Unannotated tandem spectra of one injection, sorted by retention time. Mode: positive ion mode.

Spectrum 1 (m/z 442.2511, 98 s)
Peak m/z;I
230.111;999
213.084;345
244.130;271
231.110;172
86.096;147
211.137;144
133.059;134
178.048;128
185.161;124
215.142;121
70.066;112
226.124;112
261.122;102
326.212;96
428.118;93
250.056;89
265.137;89
289.087;86
173.124;80
214.086;77
245.021;77
372.004;77

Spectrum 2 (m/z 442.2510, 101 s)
Peak m/z;I
230.112;999
213.087;174
244.130;141
147.076;65
185.165;58
233.064;50
359.715;49
310.113;48
86.096;47
70.063;46
169.130;46
313.659;42
231.111;41
268.068;40
312.148;39
101.067;38
132.076;38
167.072;37
203.050;37
130.055;35
236.094;35
200.139;34

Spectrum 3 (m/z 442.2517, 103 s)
Peak m/z;I
230.113;999
213.087;260
185.161;158
231.115;150
244.130;137
86.096;101
147.073;90
70.066;74
227.103;56
173.130;46
245.123;36
329.174;33
133.062;29
169.142;28
72.082;27
232.118;27
201.120;26
186.162;22
200.135;20
130.055;19
295.133;19
309.148;19

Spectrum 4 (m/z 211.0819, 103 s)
Peak m/z;I
168.066;999
196.061;573
183.091;558
197.065;276
110.069;181
198.067;174
169.069;152
177.054;103
181.067;103
167.047;97
140.045;95
142.044;89
166.060;87
179.057;84
175.117;76
184.095;76
193.066;66
98.065;55
130.062;55
131.067;53

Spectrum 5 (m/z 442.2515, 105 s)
Peak m/z;I
230.114;999
244.129;225
213.090;222
70.066;174
86.096;152
185.163;110
133.062;63
231.115;50
214.087;48
173.127;46
116.066;39
147.077;39
183.149;31
132.091;26
185.086;26
198.803;19
215.207;19
232.127;19
157.164;18
158.036;18
167.089;18
322.114;18

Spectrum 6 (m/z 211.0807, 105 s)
Peak m/z;I
168.066;999
196.061;750
183.089;584
197.069;272
169.071;211
154.071;87
182.081;83
193.070;82
77.039;77
166.063;63
184.091;59
141.047;44
146.076;43
198.071;41
170.073;37
181.089;35
84.958;34
134.002;34
153.068;31
167.064;28
126.130;24
176.089;24

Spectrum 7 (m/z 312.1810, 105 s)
Peak m/z;I
213.121;999
169.130;171
116.072;146
214.129;105
197.126;101
181.012;81
155.109;75
111.035;73
244.044;69
70.066;64
110.072;64
83.048;62
170.068;62
188.068;62
215.123;58
251.095;58
299.012;58
157.092;54
176.021;54
86.096;45
153.139;45
171.075;45

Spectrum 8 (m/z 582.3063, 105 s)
Peak m/z;I
215.140;999
240.134;568
129.100;465
368.179;355
167.072;191
244.124;187
195.078;156
351.162;149
466.242;145
465.254;141
120.084;122
332.144;122
343.237;122
373.062;122
309.162;118
130.113;114
483.241;111
314.879;107
286.071;103
463.655;103
207.121;99
222.104;99

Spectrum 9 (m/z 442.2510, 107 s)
Peak m/z;I
230.113;999
244.127;991
147.075;251
185.164;235
213.090;201
173.129;198
86.096;182
227.105;110
231.115;85
201.120;62
70.065;57
130.046;54
329.173;53
197.123;50
326.160;48
233.061;44
246.133;40
179.104;38
211.135;36
321.086;35
328.102;35
166.061;33

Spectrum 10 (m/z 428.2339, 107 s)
Peak m/z;I
244.125;999
147.076;544
227.102;411
357.120;109
284.081;101
84.079;95
179.070;93
86.093;90
322.046;90
385.200;90
228.102;87
274.040;84
183.104;82
157.134;79
254.154;76
185.134;73
267.099;73
102.056;71
181.089;71
217.109;71
271.146;71
111.095;68

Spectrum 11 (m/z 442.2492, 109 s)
Peak m/z;I
230.114;999
244.130;546
169.130;460
213.089;361
147.076;235
86.094;195
173.128;195
227.105;163
183.154;159
197.127;137
214.121;110
70.064;109
326.168;104
231.110;90
233.068;68
294.105;62
127.049;61
116.071;56
225.061;53
201.117;51
219.077;51
331.181;51

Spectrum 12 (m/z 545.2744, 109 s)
Peak m/z;I
215.138;999
230.113;862
331.160;323
171.110;253
119.081;251
181.092;160
316.186;146
245.071;133
216.145;125
202.117;120
332.153;120
231.111;118
314.145;110
203.099;108
285.167;99
341.138;99
213.083;97
298.167;97
290.107;95
186.086;89
195.080;85
307.112;76

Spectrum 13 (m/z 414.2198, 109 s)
Peak m/z;I
244.128;999
147.073;390
213.124;220
227.102;190
245.131;161
86.097;134
143.115;110
203.104;103
130.052;70
115.087;68
156.127;61
232.076;59
371.390;56
214.120;55
272.154;55
334.229;54
228.113;52
280.130;52
169.139;49
116.075;48
171.123;48
198.082;46

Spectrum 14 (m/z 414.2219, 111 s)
Peak m/z;I
244.128;999
147.075;479
143.116;241
213.122;206
86.096;125
227.103;125
70.066;85
116.067;61
130.048;54
228.100;49
199.107;46
215.132;46
214.119;40
101.054;37
245.135;36
253.129;34
98.059;33
296.098;32
113.106;30
71.062;28
84.079;28
87.098;28

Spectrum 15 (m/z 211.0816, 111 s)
Peak m/z;I
168.067;999
196.065;786
197.069;537
183.091;438
169.067;249
184.090;242
179.053;169
140.046;115
198.067;110
181.072;89
151.009;82
154.075;77
155.157;68
180.070;66
193.066;63
131.067;61
142.052;59
166.069;59
119.060;52
153.060;52
98.046;49
128.056;47

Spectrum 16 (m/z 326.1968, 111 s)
Peak m/z;I
213.123;999
214.117;296
70.067;228
86.092;151
185.169;140
183.147;137
229.148;121
176.089;118
190.037;112
98.061;93
148.024;93
211.140;93
123.092;91
72.081;85
180.058;82
272.139;82
273.133;82
297.163;82
129.090;80
181.149;80
226.076;80
199.113;77

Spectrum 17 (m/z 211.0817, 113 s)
Peak m/z;I
168.068;999
183.092;781
196.060;518
197.069;268
182.088;146
70.069;144
169.064;125
145.037;96
158.052;93
154.079;90
118.051;80
165.043;80
198.072;72
137.067;69
195.055;69
140.098;66
179.062;66
97.064;64
157.068;58
193.089;56
131.052;53
192.067;53

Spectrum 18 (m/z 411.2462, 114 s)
Peak m/z;I
213.123;999
244.124;158
214.122;131
171.146;77
70.066;73
116.071;73
200.145;64
233.106;63
104.049;55
197.126;52
147.078;50
251.034;48
255.134;47
183.145;46
105.052;45
211.140;43
158.943;42
143.121;39
166.060;39
215.125;35
129.104;34
267.151;34

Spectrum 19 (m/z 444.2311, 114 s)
Peak m/z;I
244.128;999
230.120;351
147.075;323
231.094;266
173.127;227
70.066;141
183.150;123
130.050;118
197.132;114
328.137;114
245.123;94
227.104;92
86.096;82
128.107;82
235.125;80
84.044;78
261.122;74
102.056;72
219.086;72
185.111;67
195.130;65
254.083;65

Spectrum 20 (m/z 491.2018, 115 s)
Peak m/z;I
229.150;999
182.042;478
244.131;407
171.076;308
217.127;239
341.177;227
245.129;175
183.150;172
218.136;161
130.047;154
154.049;147
263.065;145
147.083;142
263.134;140
181.062;126
246.040;124
136.039;110
336.132;106
427.221;106
199.073;101
201.065;94
227.131;87

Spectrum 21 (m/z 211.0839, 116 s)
Peak m/z;I
168.065;999
196.062;652
197.070;437
183.091;280
179.057;109
169.074;82
138.132;76
193.066;76
70.066;72
159.104;72
170.068;72
188.996;67
154.078;65
150.985;63
153.047;61
164.046;61
182.085;61
165.068;56
146.060;54
181.089;48
198.076;48

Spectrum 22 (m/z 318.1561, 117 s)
Peak m/z;I
300.171;999
244.165;301
301.165;214
227.115;204
255.110;204
70.065;200
125.067;199
84.081;187
181.096;179
153.102;158
217.131;135
256.111;122
182.071;99
203.117;86
130.075;83
201.111;67
143.095;64
116.074;59
225.175;59
86.096;57
132.076;57
112.078;55

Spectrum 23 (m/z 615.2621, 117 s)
Peak m/z;I
247.111;999
369.178;132
248.114;131
181.098;110
209.092;97
351.161;93
129.105;84
466.226;54
70.067;53
341.171;47
215.141;46
249.101;45
150.052;43
222.125;42
358.155;39
240.131;38
227.097;37
241.135;37
139.083;36
386.169;34
229.152;33
242.156;30

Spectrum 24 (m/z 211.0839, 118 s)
Peak m/z;I
211.083;999
168.067;570
183.092;295
196.061;191
197.070;168
179.062;79
182.085;68
152.068;64
153.065;64
169.069;55
154.079;47
155.069;47
139.127;44
164.103;44
181.076;42
72.048;40
184.103;40
194.084;40
128.107;38

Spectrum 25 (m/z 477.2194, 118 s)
Peak m/z;I
229.152;999
157.093;422
214.053;315
150.055;231
151.060;207
168.066;150
370.211;130
201.122;128
185.092;108
346.693;89
297.196;81
248.074;79
395.691;75
102.056;73
169.072;73
231.087;73
230.157;71
312.190;69
112.078;67
195.081;65
251.074;65
101.067;63

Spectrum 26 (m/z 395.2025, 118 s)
Peak m/z;I
266.128;999
217.114;373
249.097;340
155.091;326
110.069;235
345.170;232
314.159;195
211.142;175
211.075;172
339.198;168
235.116;151
300.140;141
252.025;124
231.096;118
103.056;111
214.086;111
319.181;111
348.238;111
269.113;108
154.055;104
167.015;104
207.121;104

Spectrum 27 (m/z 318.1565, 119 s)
Peak m/z;I
300.173;999
255.113;236
125.070;234
244.161;188
181.098;155
70.066;148
153.099;146
227.121;117
228.122;102
283.142;100
101.105;95
130.085;90
260.054;79
217.138;77
301.178;77
245.163;71
187.117;68
310.150;68
147.105;64
245.105;64
254.124;64
152.115;62

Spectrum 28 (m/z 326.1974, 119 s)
Peak m/z;I
213.122;999
116.070;242
70.064;236
86.096;144
214.128;126
185.161;113
183.145;112
229.154;104
211.142;50
172.044;46
267.703;42
257.150;40
215.141;38
72.078;37
258.122;37
146.029;36
253.119;33
144.056;32
169.097;30
140.015;29
225.099;29
117.076;28

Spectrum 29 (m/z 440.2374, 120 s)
Peak m/z;I
229.155;999
212.101;848
211.138;414
70.067;369
196.060;361
230.114;361
326.209;220
125.070;207
167.084;207
86.096;175
310.133;175
327.165;170
183.148;167
195.076;151
309.143;144
213.099;128
184.117;122
171.075;120
215.141;106
244.168;104
308.158;104
170.060;98

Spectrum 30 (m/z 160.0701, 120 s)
Peak m/z;I
160.073;999
117.058;174
118.063;116
89.036;92
101.953;87
77.038;84
103.050;79
90.049;71
130.062;71
91.050;69
92.050;63

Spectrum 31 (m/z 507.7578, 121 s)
Peak m/z;I
217.116;999
314.169;526
266.124;391
474.214;247
155.093;188
237.116;182
363.181;182
346.148;181
235.118;165
191.085;159
208.104;153
473.228;125
296.154;110
110.072;105
246.128;105
491.239;102
446.219;100
279.128;99
101.066;91
265.102;88
302.154;88
70.064;86

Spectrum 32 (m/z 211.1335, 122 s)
Peak m/z;I
168.066;999
197.070;893
169.071;517
183.091;507
196.058;492
154.073;431
98.059;254
179.053;254
146.056;203
194.113;193
181.075;188
117.051;172
83.968;147
86.096;142
105.026;137
130.055;137
195.029;127
170.060;117
193.071;117
184.094;107
87.092;101
167.960;81

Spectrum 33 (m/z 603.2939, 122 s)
Peak m/z;I
244.129;999
197.127;318
407.196;198
147.073;151
227.102;134
245.121;115
136.074;103
360.186;88
169.135;85
261.122;78
233.125;75
441.234;72
489.246;50
229.114;48
461.245;45
358.166;42
504.235;42
408.199;41
509.741;39
216.141;37
342.189;37
477.201;37

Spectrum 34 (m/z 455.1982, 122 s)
Peak m/z;I
215.138;999
216.142;174
167.081;133
245.119;133
362.173;83
195.073;81
102.054;77
241.086;72
84.054;69
212.104;67
169.134;64
213.086;60
367.115;59
148.062;57
309.115;57
249.097;55
391.682;52
197.130;50
310.135;50
363.180;50
142.074;48
147.071;48

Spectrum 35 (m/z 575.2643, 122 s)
Peak m/z;I
428.211;999
217.131;579
245.122;568
70.066;298
120.082;298
332.169;280
331.162;208
243.132;194
226.120;169
210.095;158
429.211;158
219.105;155
138.039;147
216.135;137
218.134;129
314.133;129
315.194;129
431.223;129
103.043;126
211.140;126
267.140;126
477.179;126

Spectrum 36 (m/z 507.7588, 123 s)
Peak m/z;I
217.117;999
314.170;930
266.124;530
363.176;410
474.209;391
345.168;354
346.149;295
191.081;265
491.233;243
110.069;213
155.090;213
328.181;196
246.118;191
218.116;180
235.117;180
473.224;161
208.108;146
446.207;145
237.114;139
315.173;133
328.682;119
180.116;107

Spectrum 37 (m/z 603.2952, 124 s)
Peak m/z;I
244.129;999
197.126;339
169.133;163
245.129;143
147.073;116
261.125;94
407.191;79
227.100;74
136.076;62
504.251;62
233.132;59
457.240;53
342.178;46
360.191;45
170.137;36
217.077;32
390.170;22
505.234;22
70.067;21
198.130;21
489.249;21
126.055;19

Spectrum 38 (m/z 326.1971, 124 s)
Peak m/z;I
183.147;999
229.152;460
213.123;421
276.165;345
70.065;235
116.070;191
323.179;177
211.147;166
185.164;157
181.094;154
184.149;147
321.188;140
192.099;138
322.178;134
214.124;131
226.121;113
146.027;110
86.092;94
74.058;87
215.132;83
72.077;81
87.106;78

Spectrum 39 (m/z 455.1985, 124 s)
Peak m/z;I
215.139;999
169.132;235
216.141;187
167.081;98
213.086;94
198.130;85
245.111;85
282.113;85
177.080;76
303.137;75
403.119;75
182.085;71
244.129;71
116.074;66
311.124;66
223.076;62
229.114;60
273.175;60
179.070;59
227.095;59
139.089;57
195.065;57

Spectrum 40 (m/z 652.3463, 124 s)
Peak m/z;I
314.171;999
217.116;319
339.199;164
315.171;145
208.107;134
322.177;113
321.189;102
634.353;91
226.116;80
209.093;55
276.170;55
296.167;55
427.250;42
195.111;42
218.114;41
436.257;41
316.172;38
340.204;38
211.134;37
419.232;37
213.122;35
323.180;34

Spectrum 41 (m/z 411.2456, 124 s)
Peak m/z;I
213.123;999
153.101;139
171.144;133
116.070;122
197.125;107
214.123;102
215.132;71
295.134;61
263.103;59
84.079;56
253.085;53
275.128;53
290.694;53
158.012;51
185.100;51
231.116;51
323.168;51
298.175;46
156.039;42
276.101;42
377.111;42
400.104;42

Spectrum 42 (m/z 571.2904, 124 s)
Peak m/z;I
230.114;999
215.139;420
243.137;306
213.089;152
217.138;128
183.154;121
229.153;108
197.131;97
231.117;93
211.136;82
244.133;79
225.121;77
329.181;75
185.160;70
220.069;70
170.114;68
404.210;68
200.082;66
266.110;62
560.208;62
302.073;60
184.121;59

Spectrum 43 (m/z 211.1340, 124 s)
Peak m/z;I
196.064;999
197.069;728
168.067;617
183.087;398
182.079;169
184.086;169
179.064;143
198.074;138
181.072;112
169.071;96
131.060;78
204.014;70
148.117;65
114.091;60
115.046;60
167.056;60
171.051;60
185.065;60
192.058;60
86.090;57
70.066;52

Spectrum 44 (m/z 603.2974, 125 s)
Peak m/z;I
244.129;999
197.127;166
169.132;160
147.075;155
245.131;149
227.102;101
407.191;94
261.124;87
136.075;79
233.127;78
360.190;66
504.244;55
457.242;35
342.175;24
505.250;24
98.059;23
458.251;21
408.190;20
246.132;20
70.063;19
247.129;18
130.049;18

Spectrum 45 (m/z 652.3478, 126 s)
Peak m/z;I
314.171;999
217.118;486
339.202;290
208.107;200
315.172;133
322.180;132
276.170;127
321.187;98
180.111;95
634.354;89
226.120;86
294.182;79
436.250;78
218.116;68
229.153;59
323.177;47
391.232;47
211.140;46
427.255;46
167.112;45
635.345;45
181.095;42

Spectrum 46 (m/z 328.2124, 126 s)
Peak m/z;I
229.155;999
183.148;350
213.122;331
70.066;271
215.140;193
208.106;184
321.188;175
230.156;166
322.175;145
86.098;87
116.074;82
180.112;77
230.070;71
276.164;63
240.127;61
98.059;58
114.091;56
250.106;54
84.038;53
138.084;53
207.093;53
277.178;53

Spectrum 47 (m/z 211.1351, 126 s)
Peak m/z;I
197.068;999
168.071;490
183.091;407
196.061;271
70.066;216
169.074;210
138.128;191
198.070;162
179.057;153
154.071;127
112.024;95
156.143;89
184.089;89
201.988;76
194.122;73
155.157;67
97.045;64
179.984;64
148.078;60

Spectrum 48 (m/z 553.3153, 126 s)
Peak m/z;I
244.130;999
211.144;323
183.149;166
212.105;157
147.073;150
245.123;150
227.101;142
229.162;115
292.197;106
201.120;78
230.116;77
184.142;73
246.140;66
70.067;65
327.174;64
309.144;63
169.131;60
310.211;59
407.256;57
270.107;55
197.130;54
373.173;54

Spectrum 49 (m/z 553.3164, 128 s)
Peak m/z;I
244.128;999
212.102;232
211.144;217
183.151;211
147.075;153
327.164;89
230.109;80
213.139;73
245.127;71
229.152;70
227.097;63
310.218;52
217.109;49
197.134;47
70.065;46
325.191;45
328.164;38
130.054;37
310.142;36
326.210;33
376.665;32
329.650;32

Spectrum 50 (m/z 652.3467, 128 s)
Peak m/z;I
314.167;999
217.114;263
208.106;179
339.201;159
634.350;147
70.065;130
315.170;127
322.175;105
209.094;102
211.146;97
226.119;95
276.162;95
183.144;93
180.112;86
391.232;79
229.149;77
191.069;75
427.254;71
436.243;66
304.147;64
652.348;64
635.356;62

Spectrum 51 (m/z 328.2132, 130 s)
Peak m/z;I
215.137;999
229.153;332
70.065;304
216.139;158
169.133;155
183.149;126
172.041;90
213.122;86
86.097;85
98.061;68
255.136;64
180.112;58
230.164;57
209.107;56
185.168;47
225.137;41
275.042;39
175.109;38
184.181;38
173.040;37
155.109;36
95.071;35

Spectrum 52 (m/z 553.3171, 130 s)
Peak m/z;I
244.128;999
211.143;425
183.148;170
147.075;136
245.131;115
343.197;58
197.130;51
229.150;50
169.134;46
440.249;45
327.161;40
553.324;36
227.101;36
310.208;34
407.262;29
130.048;26
325.182;25
292.201;25
86.097;22
184.151;21
213.120;19
151.126;18

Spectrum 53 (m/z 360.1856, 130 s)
Peak m/z;I
229.153;999
104.051;285
181.060;149
230.157;146
164.062;128
185.085;121
284.155;109
261.142;106
86.094;103
141.096;103
170.051;103
182.055;103
196.151;103
98.058;94
223.058;94
194.112;91
132.105;88
246.129;88
323.121;88
299.069;85
120.077;82
157.070;82

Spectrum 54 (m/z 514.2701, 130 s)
Peak m/z;I
284.120;999
415.220;754
229.153;413
155.080;297
197.126;297
187.072;270
70.065;253
285.127;248
243.130;190
302.134;175
213.082;165
244.130;163
169.137;160
416.215;146
185.160;136
312.136;129
397.198;114
355.190;112
279.095;109
243.029;105
154.078;100
246.074;97

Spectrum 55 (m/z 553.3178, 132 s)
Peak m/z;I
244.130;999
211.144;229
147.075;120
183.148;112
245.131;83
310.212;61
227.103;47
197.128;30
70.065;30
169.131;27
130.049;25
343.200;22
86.096;21
212.146;20
184.150;14
440.244;14
292.200;14
407.263;12
282.216;10

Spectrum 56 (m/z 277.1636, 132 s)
Peak m/z;I
183.147;999
70.066;557
211.144;432
169.135;422
86.096;397
227.099;304
197.131;221
244.128;211
84.046;184
98.063;140
170.129;135
136.098;116
181.127;108
150.054;98
130.048;89
184.155;84
264.203;79
167.015;61
71.072;59
126.059;59
194.138;56
72.081;54

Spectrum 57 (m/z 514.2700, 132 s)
Peak m/z;I
415.217;999
284.122;637
155.080;425
187.072;253
169.133;218
243.135;194
197.129;175
416.214;174
355.200;165
383.188;130
256.127;123
302.133;123
318.167;114
397.206;100
285.131;96
244.138;72
127.085;66
198.126;58
286.130;55
369.215;52
132.101;52
261.146;51

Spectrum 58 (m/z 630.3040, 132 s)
Peak m/z;I
244.129;999
245.128;156
147.072;134
337.181;133
391.199;129
387.201;119
304.162;92
369.190;75
227.101;73
129.103;70
415.216;65
484.245;65
84.085;62
456.257;61
240.128;48
198.139;44
359.203;44
241.132;43
246.128;43
364.104;41
155.076;40
70.068;39

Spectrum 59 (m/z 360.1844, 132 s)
Peak m/z;I
229.154;999
230.160;242
217.128;217
201.120;145
70.066;141
183.151;128
263.125;120
86.096;108
181.084;105
146.114;95
265.175;85
120.077;79
103.056;74
151.048;74
156.095;74
225.089;74
247.112;74
202.124;70
256.129;66
157.028;64
354.199;64
231.164;62

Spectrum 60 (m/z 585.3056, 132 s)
Peak m/z;I
226.116;999
355.159;637
472.239;533
211.138;407
473.234;234
183.148;220
198.119;220
244.130;179
375.184;169
258.104;167
321.187;161
101.067;157
227.113;155
344.178;151
468.250;149
86.095;124
247.129;124
228.129;120
357.177;120
358.181;118
339.205;112
310.142;98

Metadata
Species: Pseudomonas aeruginosa
Acquired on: microTOF LC
Preparation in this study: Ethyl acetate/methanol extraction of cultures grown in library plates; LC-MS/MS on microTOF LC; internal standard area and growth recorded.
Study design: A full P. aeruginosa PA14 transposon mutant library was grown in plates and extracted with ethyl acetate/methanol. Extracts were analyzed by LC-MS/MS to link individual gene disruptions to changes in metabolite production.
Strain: PA14
Genotype: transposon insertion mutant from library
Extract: ethyl acetate/methanol
Data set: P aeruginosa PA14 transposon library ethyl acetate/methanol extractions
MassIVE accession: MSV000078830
